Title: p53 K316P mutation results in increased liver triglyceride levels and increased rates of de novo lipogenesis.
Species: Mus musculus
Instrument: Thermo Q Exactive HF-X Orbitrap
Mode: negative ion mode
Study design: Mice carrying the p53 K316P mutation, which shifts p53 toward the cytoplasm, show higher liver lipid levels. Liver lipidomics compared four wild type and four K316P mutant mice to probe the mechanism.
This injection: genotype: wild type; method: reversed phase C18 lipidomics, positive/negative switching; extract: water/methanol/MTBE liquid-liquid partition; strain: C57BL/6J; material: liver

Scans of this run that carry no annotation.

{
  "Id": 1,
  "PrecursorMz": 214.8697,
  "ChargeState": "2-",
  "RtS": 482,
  "mz": [60.641, 61.552, 71.019, 89.711, 122.893, 125.872, 128.995, 153.127, 157.863, 166.992, 194.987, 195.005, 197.118, 218.940],
  "RelativeIntensity": [16, 14, 13, 11, 27, 23, 28, 14, 16, 71, 100, 19, 21, 40]
}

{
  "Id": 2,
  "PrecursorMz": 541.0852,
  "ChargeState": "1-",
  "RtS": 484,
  "mz": [54.908, 60.994, 116.919, 213.014, 255.145, 272.141, 443.949, 497.097],
  "RelativeIntensity": [8, 15, 7, 75, 9, 8, 8, 100]
}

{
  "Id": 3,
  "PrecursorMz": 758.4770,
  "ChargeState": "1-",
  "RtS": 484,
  "mz": [144.895, 218.943, 239.886, 303.234, 556.539, 688.813],
  "RelativeIntensity": [32, 100, 43, 77, 37, 38]
}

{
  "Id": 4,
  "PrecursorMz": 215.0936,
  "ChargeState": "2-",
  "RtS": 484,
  "mz": [60.642, 65.127, 79.901, 96.063, 99.636, 116.995, 122.894, 125.872, 128.995, 166.991, 194.987, 195.005, 209.799, 218.949],
  "RelativeIntensity": [20, 12, 11, 11, 10, 18, 17, 31, 22, 57, 100, 17, 12, 36]
}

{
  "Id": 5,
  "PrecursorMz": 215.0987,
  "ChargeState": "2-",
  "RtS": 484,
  "mz": [52.573, 97.117, 116.995, 122.893, 125.872, 128.995, 166.992, 175.186, 186.897, 194.987, 195.006, 200.130, 217.034, 217.364],
  "RelativeIntensity": [11, 10, 15, 20, 29, 29, 55, 17, 22, 100, 26, 11, 33, 12]
}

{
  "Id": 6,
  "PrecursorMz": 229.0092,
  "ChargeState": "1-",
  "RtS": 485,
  "mz": [229.009],
  "RelativeIntensity": [100]
}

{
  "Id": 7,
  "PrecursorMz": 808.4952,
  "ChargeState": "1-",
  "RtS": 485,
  "mz": [59.002, 60.993, 172.138, 631.028],
  "RelativeIntensity": [46, 100, 52, 53]
}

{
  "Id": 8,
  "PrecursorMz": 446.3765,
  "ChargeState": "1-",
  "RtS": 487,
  "mz": [63.005, 163.075, 301.879, 446.377],
  "RelativeIntensity": [3, 34, 4, 100]
}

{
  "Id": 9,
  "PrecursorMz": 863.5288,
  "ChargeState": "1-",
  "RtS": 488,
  "mz": [60.995, 99.912, 213.014, 302.194, 531.816, 643.184, 703.623],
  "RelativeIntensity": [66, 29, 100, 95, 36, 34, 41]
}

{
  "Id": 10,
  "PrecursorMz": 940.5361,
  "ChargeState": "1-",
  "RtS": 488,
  "mz": [67.836, 84.612, 92.821, 97.487, 154.381, 172.361, 215.306, 285.500, 352.409, 368.674, 403.528, 693.864],
  "RelativeIntensity": [13, 17, 13, 15, 12, 13, 100, 14, 15, 15, 17, 15]
}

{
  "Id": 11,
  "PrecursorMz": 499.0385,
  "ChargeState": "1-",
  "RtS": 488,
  "mz": [60.750, 216.517, 358.188, 453.031],
  "RelativeIntensity": [27, 51, 16, 100]
}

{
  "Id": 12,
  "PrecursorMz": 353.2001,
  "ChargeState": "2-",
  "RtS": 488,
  "mz": [54.885, 56.787, 60.992, 60.995, 91.094, 96.959, 101.720, 102.947, 116.930, 146.938, 196.347, 217.559, 224.631, 266.987, 293.636, 312.989, 332.984, 337.365, 353.200, 367.599],
  "RelativeIntensity": [3, 3, 8, 4, 3, 33, 4, 5, 3, 4, 4, 4, 4, 5, 4, 6, 6, 4, 100, 4]
}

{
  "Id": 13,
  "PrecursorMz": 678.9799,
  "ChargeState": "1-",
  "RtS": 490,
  "mz": [60.995, 166.992, 299.871, 314.985, 356.799, 498.051, 678.982],
  "RelativeIntensity": [19, 100, 11, 12, 10, 11, 16]
}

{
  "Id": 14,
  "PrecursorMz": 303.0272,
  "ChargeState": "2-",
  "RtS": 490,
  "mz": [55.268, 60.443, 81.189, 94.110, 148.569, 161.497, 216.989, 217.158, 254.985, 257.022, 262.992, 282.982],
  "RelativeIntensity": [8, 9, 9, 10, 9, 9, 21, 34, 15, 100, 18, 42]
}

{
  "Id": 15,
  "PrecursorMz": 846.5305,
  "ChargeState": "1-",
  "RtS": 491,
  "mz": [60.992, 76.694, 86.987, 109.833, 140.286, 141.703, 176.639, 310.158],
  "RelativeIntensity": [100, 67, 63, 67, 65, 66, 62, 75]
}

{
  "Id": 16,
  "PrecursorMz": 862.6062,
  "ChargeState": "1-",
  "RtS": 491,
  "mz": [60.989, 60.992, 93.971, 128.857, 213.014, 411.936, 454.377, 574.191, 721.715, 772.235, 854.480],
  "RelativeIntensity": [98, 100, 55, 54, 85, 50, 62, 50, 67, 52, 61]
}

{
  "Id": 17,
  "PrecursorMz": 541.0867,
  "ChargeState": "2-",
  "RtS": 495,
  "mz": [50.946, 60.716, 66.221, 68.899, 69.716, 79.677, 82.416, 108.169, 109.237, 195.025, 213.014, 217.031, 217.055, 259.685, 330.383, 394.835, 403.808, 439.539, 497.096],
  "RelativeIntensity": [6, 11, 7, 6, 7, 6, 6, 6, 7, 6, 70, 15, 14, 7, 8, 6, 7, 7, 100]
}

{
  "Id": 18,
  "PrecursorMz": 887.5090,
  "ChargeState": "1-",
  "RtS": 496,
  "mz": [208.789, 237.185, 279.234, 281.249, 327.233, 776.416],
  "RelativeIntensity": [20, 23, 28, 100, 26, 29]
}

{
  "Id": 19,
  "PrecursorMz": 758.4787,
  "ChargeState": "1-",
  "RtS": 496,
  "mz": [218.951, 308.734, 505.399, 662.961],
  "RelativeIntensity": [100, 37, 41, 36]
}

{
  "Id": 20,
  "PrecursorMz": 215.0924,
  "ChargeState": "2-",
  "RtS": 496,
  "mz": [59.673, 60.641, 74.895, 116.995, 125.872, 128.995, 166.992, 186.898, 194.987, 195.006, 218.940],
  "RelativeIntensity": [14, 14, 15, 15, 34, 32, 69, 19, 100, 21, 37]
}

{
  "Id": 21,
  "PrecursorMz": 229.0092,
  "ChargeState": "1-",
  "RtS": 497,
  "mz": [229.009],
  "RelativeIntensity": [100]
}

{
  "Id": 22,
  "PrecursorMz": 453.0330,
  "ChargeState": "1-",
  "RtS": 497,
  "mz": [60.993, 64.055, 143.010, 213.014, 239.008, 393.674, 453.033],
  "RelativeIntensity": [15, 8, 24, 62, 9, 10, 100]
}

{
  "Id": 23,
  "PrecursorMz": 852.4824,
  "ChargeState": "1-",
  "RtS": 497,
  "mz": [60.993, 248.255, 277.217, 302.236, 327.232, 368.294, 486.048, 848.926],
  "RelativeIntensity": [100, 35, 51, 77, 38, 34, 42, 39]
}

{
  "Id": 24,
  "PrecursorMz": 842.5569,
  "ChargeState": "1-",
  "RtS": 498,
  "mz": [60.995, 64.230, 64.814, 80.226, 112.302, 123.734, 131.419, 131.589, 141.943, 201.742, 302.188],
  "RelativeIntensity": [100, 44, 43, 41, 44, 42, 41, 52, 44, 39, 92]
}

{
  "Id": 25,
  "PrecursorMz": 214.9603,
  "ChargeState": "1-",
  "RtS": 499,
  "mz": [116.995, 122.893, 125.872, 128.995, 166.992, 194.987, 195.005],
  "RelativeIntensity": [17, 18, 16, 36, 48, 100, 23]
}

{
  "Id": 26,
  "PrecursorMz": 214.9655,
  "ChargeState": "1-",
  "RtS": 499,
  "mz": [125.873, 128.995, 157.862, 166.992, 181.784, 186.898, 194.987, 195.006, 197.120],
  "RelativeIntensity": [18, 24, 16, 76, 13, 19, 100, 24, 16]
}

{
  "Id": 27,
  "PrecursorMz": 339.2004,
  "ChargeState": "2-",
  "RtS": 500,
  "mz": [60.991, 60.994, 91.135, 146.236, 183.011, 204.991, 278.983, 290.986, 298.992, 318.984, 339.200],
  "RelativeIntensity": [4, 6, 2, 3, 11, 3, 5, 5, 5, 9, 100]
}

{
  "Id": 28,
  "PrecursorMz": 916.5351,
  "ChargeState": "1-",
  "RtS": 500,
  "mz": [112.985, 117.917, 203.057, 352.261, 397.198, 498.050, 767.076],
  "RelativeIntensity": [100, 34, 37, 33, 39, 43, 33]
}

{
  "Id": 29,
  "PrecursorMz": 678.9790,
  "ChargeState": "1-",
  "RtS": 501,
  "mz": [57.027, 61.000, 87.005, 98.102, 111.944, 124.844, 166.992, 302.244, 314.986, 338.687],
  "RelativeIntensity": [8, 19, 7, 8, 7, 8, 100, 18, 13, 8]
}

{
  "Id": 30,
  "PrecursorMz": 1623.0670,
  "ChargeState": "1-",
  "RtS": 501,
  "mz": [168.463, 174.153, 207.444, 245.710, 281.248, 327.231, 682.462, 910.002, 929.541, 1208.196],
  "RelativeIntensity": [23, 23, 22, 26, 100, 31, 23, 30, 24, 27]
}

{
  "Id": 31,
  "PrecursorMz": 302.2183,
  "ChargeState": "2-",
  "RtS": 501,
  "mz": [53.234, 55.492, 59.232, 64.728, 89.987, 93.881, 99.088, 120.521, 146.737, 181.969, 216.991, 217.148, 217.174, 256.024, 257.021, 269.206, 281.988, 282.981],
  "RelativeIntensity": [20, 23, 23, 23, 24, 23, 23, 25, 24, 23, 27, 61, 56, 64, 100, 24, 25, 68]
}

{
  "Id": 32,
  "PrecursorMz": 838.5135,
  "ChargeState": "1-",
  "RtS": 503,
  "mz": [60.733, 60.822, 99.312, 102.509, 103.633, 111.282, 131.208, 162.191, 163.519, 215.681, 230.531, 271.857, 303.234, 323.510],
  "RelativeIntensity": [20, 33, 16, 16, 18, 14, 16, 16, 16, 100, 18, 16, 29, 16]
}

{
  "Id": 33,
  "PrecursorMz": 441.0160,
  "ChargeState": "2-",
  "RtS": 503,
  "mz": [60.819, 62.647, 63.858, 96.959, 215.665, 228.540, 430.370, 441.016, 450.060],
  "RelativeIntensity": [9, 5, 5, 6, 34, 5, 5, 100, 6]
}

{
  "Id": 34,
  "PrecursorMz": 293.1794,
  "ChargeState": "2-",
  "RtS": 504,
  "mz": [60.993, 92.995, 96.959, 157.859, 192.115, 193.159, 213.245, 229.028, 242.986, 244.983, 249.186, 252.987, 272.996, 293.179, 302.188],
  "RelativeIntensity": [1, 2, 54, 1, 1, 5, 1, 3, 2, 2, 1, 5, 4, 100, 2]
}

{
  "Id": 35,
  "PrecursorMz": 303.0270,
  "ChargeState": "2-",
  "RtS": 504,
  "mz": [60.708, 61.016, 61.622, 62.841, 70.326, 106.617, 114.054, 155.926, 197.002, 216.988, 217.136, 217.161, 254.986, 257.022, 262.991, 282.981, 313.250],
  "RelativeIntensity": [20, 14, 13, 11, 11, 11, 11, 11, 12, 38, 29, 27, 31, 100, 16, 51, 12]
}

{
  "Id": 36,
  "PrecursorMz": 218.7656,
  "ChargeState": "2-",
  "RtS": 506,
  "mz": [57.689, 60.992, 60.995, 63.069, 66.201, 97.153, 101.907, 126.434, 132.990, 154.992, 170.987, 178.992, 190.991, 193.232, 198.981, 198.999, 216.297],
  "RelativeIntensity": [20, 39, 39, 22, 22, 24, 20, 18, 48, 37, 66, 95, 35, 23, 100, 78, 22]
}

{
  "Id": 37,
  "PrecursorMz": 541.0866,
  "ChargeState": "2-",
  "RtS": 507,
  "mz": [51.914, 53.486, 57.240, 59.122, 60.717, 66.282, 90.303, 192.736, 213.014, 217.030, 217.054, 261.698, 462.805, 497.096],
  "RelativeIntensity": [7, 6, 6, 6, 8, 8, 6, 7, 86, 12, 13, 7, 7, 100]
}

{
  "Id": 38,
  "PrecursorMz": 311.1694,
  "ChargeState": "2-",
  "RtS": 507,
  "mz": [60.993, 60.997, 78.771, 112.986, 142.841, 183.011, 208.740, 240.990, 250.993, 271.315, 290.983, 302.235, 311.169],
  "RelativeIntensity": [3, 1, 1, 2, 1, 11, 1, 2, 3, 1, 10, 3, 100]
}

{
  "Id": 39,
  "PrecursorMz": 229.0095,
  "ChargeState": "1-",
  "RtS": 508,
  "mz": [229.009],
  "RelativeIntensity": [100]
}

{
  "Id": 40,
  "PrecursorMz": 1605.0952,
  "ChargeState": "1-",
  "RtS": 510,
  "mz": [123.517, 125.352, 140.922, 154.405, 196.244, 277.218, 278.221, 279.233, 280.237, 302.238, 315.724, 324.017, 686.135, 764.527, 765.531],
  "RelativeIntensity": [5, 7, 6, 6, 6, 40, 9, 100, 24, 11, 6, 6, 6, 14, 8]
}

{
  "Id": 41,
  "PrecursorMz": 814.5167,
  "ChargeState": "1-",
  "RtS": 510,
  "mz": [60.990, 60.993, 196.195, 279.232, 366.389],
  "RelativeIntensity": [42, 26, 20, 100, 21]
}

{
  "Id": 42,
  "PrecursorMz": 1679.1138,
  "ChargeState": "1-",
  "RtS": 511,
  "mz": [154.090, 157.597, 266.206, 277.218, 279.234, 280.236, 293.647, 302.193, 303.234, 304.238, 413.440, 470.874, 764.528, 1114.591, 1404.075],
  "RelativeIntensity": [14, 16, 15, 43, 100, 19, 15, 29, 79, 24, 15, 15, 21, 16, 16]
}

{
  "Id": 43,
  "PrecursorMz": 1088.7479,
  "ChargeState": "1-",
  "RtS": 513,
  "mz": [111.072, 143.118, 144.102, 150.146, 154.123, 155.082, 186.125, 197.129, 257.162, 302.192, 439.209, 496.387, 737.529, 893.619, 1088.752],
  "RelativeIntensity": [18, 27, 20, 18, 18, 40, 30, 63, 22, 29, 19, 22, 25, 59, 100]
}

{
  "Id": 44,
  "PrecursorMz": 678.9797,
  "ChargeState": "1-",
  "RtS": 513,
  "mz": [53.017, 61.002, 95.922, 114.890, 159.994, 166.992, 224.262, 314.987, 341.261, 495.837],
  "RelativeIntensity": [9, 18, 10, 8, 9, 100, 8, 16, 10, 13]
}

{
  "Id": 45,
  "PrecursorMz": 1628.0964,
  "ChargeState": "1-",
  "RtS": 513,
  "mz": [132.592, 204.169, 253.218, 277.218, 279.233, 286.988, 327.233, 764.527, 788.530, 1085.556, 1363.223, 1406.917, 1431.763],
  "RelativeIntensity": [9, 11, 34, 28, 100, 9, 39, 19, 12, 9, 11, 11, 12]
}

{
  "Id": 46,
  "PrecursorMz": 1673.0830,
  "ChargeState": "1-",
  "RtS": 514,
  "mz": [117.790, 212.822, 218.324, 218.835, 218.856, 272.508, 359.236, 709.383, 1050.015, 1138.821, 1178.970, 1222.167, 1328.932, 1436.308],
  "RelativeIntensity": [54, 54, 56, 100, 69, 71, 54, 60, 68, 65, 71, 64, 73, 62]
}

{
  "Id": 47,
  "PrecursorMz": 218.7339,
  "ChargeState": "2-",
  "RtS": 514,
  "mz": [60.994, 60.997, 132.990, 136.729, 154.992, 170.986, 178.992, 190.991, 198.981, 198.999, 199.017, 224.152, 239.204],
  "RelativeIntensity": [35, 18, 31, 17, 26, 51, 66, 36, 100, 55, 20, 16, 19]
}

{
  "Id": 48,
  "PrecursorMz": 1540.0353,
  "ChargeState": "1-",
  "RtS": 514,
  "mz": [108.046, 139.404, 169.428, 228.600, 277.219, 278.569, 303.233, 439.285, 564.279, 674.872, 696.817, 711.638],
  "RelativeIntensity": [16, 17, 19, 18, 54, 18, 100, 20, 20, 20, 19, 22]
}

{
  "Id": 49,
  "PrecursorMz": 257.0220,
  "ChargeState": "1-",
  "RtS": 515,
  "mz": [60.995, 60.998, 111.945, 172.128, 182.954, 183.053, 209.003, 210.948, 213.015, 216.989, 217.010, 228.961, 228.988, 236.997, 243.992, 257.024],
  "RelativeIntensity": [5, 9, 5, 5, 6, 5, 6, 9, 82, 18, 9, 5, 8, 13, 5, 100]
}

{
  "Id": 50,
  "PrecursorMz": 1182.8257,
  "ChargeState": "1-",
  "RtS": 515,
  "mz": [136.617, 292.586, 783.984],
  "RelativeIntensity": [98, 82, 100]
}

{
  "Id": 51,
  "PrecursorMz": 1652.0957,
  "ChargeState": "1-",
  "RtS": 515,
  "mz": [160.994, 253.218, 283.244, 327.233, 381.233, 788.519, 1256.077],
  "RelativeIntensity": [21, 100, 51, 85, 29, 63, 24]
}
